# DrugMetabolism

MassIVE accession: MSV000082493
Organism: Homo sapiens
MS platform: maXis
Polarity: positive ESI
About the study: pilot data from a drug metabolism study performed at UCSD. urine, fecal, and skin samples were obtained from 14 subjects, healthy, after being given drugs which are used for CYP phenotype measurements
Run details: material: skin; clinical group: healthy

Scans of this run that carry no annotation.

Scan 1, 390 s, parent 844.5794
strong (>30%): 844.575
medium (5-30%): 115.070 117.086 177.114 200.007 224.165 295.226 307.262 415.291 511.445 535.377 713.512 795.556 833.619 841.458 841.621 841.928 842.097 842.240 842.582 843.059
weak (<5%): 191.145 244.165 252.163 349.254 388.240 389.780 419.157 434.689 446.279 680.451 732.436 737.501 774.519 779.463 813.383

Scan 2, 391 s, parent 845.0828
strong (>30%): 845.082
medium (5-30%): 337.111 843.099 843.571
weak (<5%): 115.111 155.180 188.104 203.132 233.171 291.237 301.211 302.708 308.285 346.981 352.265 359.056 360.243 365.147 376.943 389.251 389.286 392.107 429.054 487.423 505.335 547.361 591.425 630.072 820.316 822.361 841.578 842.569 842.628 842.664 843.244 843.337

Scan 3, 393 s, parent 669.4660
strong (>30%): 669.464
medium (5-30%): 81.025 99.074 101.091 102.055 157.123 166.124 175.127 185.137 195.117 195.149 215.159 224.169 234.820 253.216 299.298 365.140 399.075 474.347 503.314 523.281 563.379 658.471 665.526 665.964 666.990 667.463 667.496 667.545
weak (<5%): 137.010 176.137 186.125 254.177 602.225 623.622 637.519

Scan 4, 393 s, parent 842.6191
strong (>30%): 157.102 158.141 175.129 180.110 232.119 233.071 266.995 272.175 291.216 300.099 301.699 309.273 337.106 387.153 399.243 429.099 438.667 443.171 447.302 503.316 505.369 508.409 538.447 541.407 564.387 585.352 602.378 603.410 609.356 621.424 749.220 808.624 833.588 839.626 840.685 842.616

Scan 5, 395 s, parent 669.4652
strong (>30%): 669.465
medium (5-30%): 667.490 667.543
weak (<5%): 115.111 133.098 137.103 166.126 167.054 173.156 181.042 185.132 206.137 214.137 244.181 286.886 291.218 311.290 330.246 366.148 371.226 376.086 389.307 405.201 484.343 487.322 487.403 563.392 617.422 624.038 626.626 644.579 658.969 666.456 666.677 667.001 667.768

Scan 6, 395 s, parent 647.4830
strong (>30%): 337.105
medium (5-30%): 115.109 117.085 173.154 175.132 176.134 233.176 338.112 644.512
weak (<5%): 97.061 97.104 101.093 116.111 118.090 141.089 147.119 150.119 175.108 191.097 195.798 204.152 289.214 290.223 291.208 309.225 331.151 332.194 335.186 338.069 349.255 407.307 449.972 465.346 602.396 645.510 647.473

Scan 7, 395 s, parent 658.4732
strong (>30%): 81.025 115.109 117.087 173.152 185.133 214.154 231.196 243.175
medium (5-30%): 101.089 157.084 186.124 244.191 272.197 298.059 299.725 301.215 301.724 331.740 341.152 371.256 387.273 429.286 430.290 486.354 489.361 543.383 573.261 607.461 614.609 615.042 637.616 655.333 655.508 655.651 656.321 656.504

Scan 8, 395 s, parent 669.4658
strong (>30%): 669.467
weak (<5%): 101.067 108.082 111.112 115.105 117.087 166.136 173.155 175.138 176.788 186.124 207.116 215.123 243.174 272.193 307.157 338.106 349.292 353.113 354.146 365.132 366.135 388.279 400.793 411.377 452.180 492.915 497.268 621.427 627.160 665.959 666.985 667.351 667.419 667.493 667.538

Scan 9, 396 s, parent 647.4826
strong (>30%): 337.105
medium (5-30%): 117.087 173.155 175.133 233.173 643.511 644.516 645.519
weak (<5%): 99.076 108.084 115.108 116.114 141.095 160.144 174.139 219.096 228.139 231.195 235.178 253.905 283.266 289.240 291.200 333.131 333.275 335.143 337.226 338.107 361.204 365.133 378.089 387.000 469.159 605.385 644.604 647.485

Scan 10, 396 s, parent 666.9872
strong (>30%): 87.040 117.085 157.121 173.156 495.261 496.272 551.332 607.394 663.457 664.456 664.500 665.482
medium (5-30%): 99.116 101.094 115.075 139.105 149.090 157.147 166.121 214.155 233.169 243.179 255.228 337.098 369.248 391.301 423.344 439.213 482.083 552.326 608.388 654.422 662.034 663.344 663.517 663.562

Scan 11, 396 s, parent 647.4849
strong (>30%): 117.088 337.104
medium (5-30%): 115.107 173.153 175.130 234.176 291.215 338.106 644.514 645.517
weak (<5%): 99.076 100.083 101.089 115.073 118.090 157.119 174.153 174.172 191.154 231.164 231.200 232.193 233.176 235.177 337.147 366.150 407.299 408.312 466.363 567.355 585.445 599.725 643.603 644.461 644.598 645.463

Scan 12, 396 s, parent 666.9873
strong (>30%): 99.078 117.086 137.103 173.157 175.128 215.163 291.215 301.218 439.200 495.268 551.323 552.328 607.391 608.392 663.453 664.453 664.531 665.461
medium (5-30%): 87.038 146.096 195.100 233.171 251.051 251.198 325.193 325.212 330.256 337.105 353.157 359.287 363.190 365.131 489.120 496.265 608.338 666.997

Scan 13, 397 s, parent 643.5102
strong (>30%): 643.511
medium (5-30%): 101.089 115.070 115.109 117.087 132.084 166.124 173.154 175.130 233.173 243.029 281.151 313.121 323.256 407.308 491.250 641.465
weak (<5%): 109.068 117.043 145.101 251.123 299.274 326.199 327.133 337.110 363.051 425.382 473.792 503.077 508.017 517.669 528.418 595.955 605.802 639.613 641.426

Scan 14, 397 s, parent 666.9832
strong (>30%): 173.151 233.177 291.215 301.224 445.069 495.279 496.264 551.328 607.394 608.408 663.452 664.458 664.516 665.463 666.992
medium (5-30%): 108.085 135.095 141.078 175.124 205.103 214.154 272.191 311.147 311.302 325.161 335.150 337.147 345.204 351.185 355.170 383.152 411.388 424.202 493.194 664.569 665.403

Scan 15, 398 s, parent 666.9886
strong (>30%): 159.138 173.149 185.136 325.170 495.263 551.333 552.338 607.392 608.388 663.451 663.504 664.464 665.461 666.988
medium (5-30%): 101.097 137.099 156.990 186.120 187.127 231.199 243.185 249.187 272.197 301.224 379.260 389.256 395.432 411.277 412.806 429.153 440.203 464.292 609.386 623.088 641.473 664.281

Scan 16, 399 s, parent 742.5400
strong (>30%): 117.089 233.172 291.216
medium (5-30%): 87.038 99.076 102.099 108.079 115.068 137.103 157.127 159.137 163.095 166.127 167.138 175.133 179.102 195.148 204.156 262.195 271.205 292.220 293.160 337.100 349.257 365.072 367.266 425.314 435.312 564.270 638.005 639.485 651.516 686.459 739.504 739.618 742.540

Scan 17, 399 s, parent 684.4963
strong (>30%): 79.060 117.086 137.109 166.130 175.134 204.150 233.172 337.109 338.107 365.141 366.136 367.144 681.521
medium (5-30%): 108.081 115.072 115.110 118.091 173.144 174.117 191.179 214.164 221.137 227.096 272.174 291.717 305.104 307.270 309.110 367.190 368.203 420.895 433.048 497.392 680.547 682.523 682.663

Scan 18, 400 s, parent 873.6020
strong (>30%): 873.604
medium (5-30%): 87.041 133.971 159.135 175.131 177.111 206.140 211.093 213.151 239.234 263.099 284.872 331.234 337.099 409.270 446.118 496.329 524.354 530.510 551.267 561.480 563.217 566.544 572.751 588.509 622.033 741.366 792.052 796.552 810.050 858.659 863.091 870.109 871.127 871.627
weak (<5%): 247.128

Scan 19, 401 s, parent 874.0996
strong (>30%): 872.592 874.104
medium (5-30%): 99.073 177.085 177.998 186.117 215.144 217.106 252.153 265.067 350.200 359.174 360.235 361.067 379.136 388.260 408.766 447.283 505.334 506.035 526.875 550.487 556.511 628.417 711.469 784.708 790.974 808.025 822.218 850.979 854.603 865.621 866.691 870.255 870.673 872.148

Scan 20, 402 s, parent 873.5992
strong (>30%): 873.602
medium (5-30%): 158.121 175.134 186.121 391.187 447.300 815.090 853.627 871.132 871.663 871.729
weak (<5%): 99.069 201.868 207.098 217.105 249.063 267.115 317.176 319.256 342.728 353.155 448.296 505.862 524.392 545.333 561.387 587.082 809.132 822.574 823.240 824.731 828.373 835.832 870.805 871.576 871.987

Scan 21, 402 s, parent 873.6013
strong (>30%): 873.605
medium (5-30%): 186.122 306.205 871.112 871.628
weak (<5%): 81.069 124.080 166.129 171.132 187.096 217.104 244.181 264.200 266.997 273.186 329.306 337.829 343.225 395.372 414.219 477.083 505.335 548.211 561.360 563.381 617.552 662.256 737.493 757.509 806.061 834.125 849.036 865.722 871.421 871.743 872.078

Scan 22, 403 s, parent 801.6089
strong (>30%): 801.604
medium (5-30%): 101.054 108.082 137.102 142.066 157.120 163.073 166.126 175.133 179.160 186.112 215.151 233.108 244.166 323.083 365.146 380.246 404.328 407.305 411.318 438.281 454.786 457.999 467.320 477.489 599.428 622.057 635.037 647.923 735.963 752.944 776.040 794.208 797.454 797.641 800.102

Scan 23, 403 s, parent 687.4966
strong (>30%): 108.082 115.072 117.087 175.130 233.178 291.212 685.436
medium (5-30%): 99.076 101.095 115.103 137.103 138.106 157.116 170.090 173.152 174.140 176.134 177.156 195.147 195.806 204.169 214.137 215.144 232.205 242.994 262.208 272.198 328.744 331.921 359.772 389.247 397.287 429.283 445.276 465.831 685.518

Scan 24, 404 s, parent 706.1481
strong (>30%): 365.136 706.145
medium (5-30%): 108.078 117.089 247.827 249.050 366.140
weak (<5%): 95.080 155.070 157.080 157.121 175.130 186.124 193.769 205.091 233.168 283.263 287.273 290.150 291.209 305.854 329.674 331.231 351.737 356.191 365.847 367.139 380.252 385.828 403.107 426.793 467.299 554.359 612.431 638.902 698.771

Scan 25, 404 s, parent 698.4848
strong (>30%): 698.482
medium (5-30%): 81.030 83.079 99.076 108.084 117.091 157.098 158.098 175.131 201.890 233.173 244.183 247.246 247.827 264.022 285.204 305.888 306.207 313.165 325.230 331.211 337.101 344.891 380.248 381.246 389.253 409.261 427.295 447.306 454.390 467.815 496.331 525.853 679.466 695.590 696.487

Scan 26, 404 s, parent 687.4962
strong (>30%): 108.082 117.088 137.100 175.133 233.175 685.436
medium (5-30%): 87.039 99.074 101.092 115.070 115.111 166.124 173.161 176.136 195.146 214.157 215.158 231.152 231.190 232.886 243.175 272.195 289.238 291.222 301.244 322.215 336.759 337.097 347.278 349.263 373.196 447.300 455.812 483.352 545.378 685.502

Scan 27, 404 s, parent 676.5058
strong (>30%): 337.106 365.136
medium (5-30%): 117.086 173.149 366.139
weak (<5%): 99.079 115.078 123.084 157.120 175.130 195.804 209.033 233.172 243.181 244.164 250.874 270.252 271.128 288.880 291.214 307.258 338.107 341.040 358.153 365.840 367.276 389.223 399.342 495.258 517.874 631.041 632.007 634.258 657.583 658.415 664.105

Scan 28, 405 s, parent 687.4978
strong (>30%): 108.082 117.087 137.105 173.150 175.131 214.151 233.176 243.173 685.435
medium (5-30%): 81.027 87.038 99.077 100.081 101.094 115.073 115.108 157.120 159.137 166.126 174.157 176.131 195.803 204.153 215.156 234.173 251.183 253.191 272.192 273.192 283.115 289.241 337.102 367.263 505.340 599.422 685.533

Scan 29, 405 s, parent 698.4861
strong (>30%): 698.485
medium (5-30%): 99.079 157.111 173.151 243.176 244.162 267.178 305.898 337.115 350.907 389.252 438.288 467.316 496.340 695.363 695.546 696.514
weak (<5%): 101.091 175.070 175.135 217.106 247.831 265.099 286.859 306.199 306.334 313.199 338.127 350.225 375.035 380.262 447.283 485.320 495.313 553.357 632.916

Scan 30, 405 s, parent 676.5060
strong (>30%): 337.105 365.136
medium (5-30%): 115.112 117.087 173.157 176.131 338.113 366.136
weak (<5%): 99.041 118.091 175.138 185.124 203.167 232.205 234.175 252.198 269.128 272.866 291.204 307.266 309.226 313.109 365.085 367.134 367.176 368.129 374.181 380.749 405.300 425.210 469.001 503.381 574.823 583.554 669.073 673.651
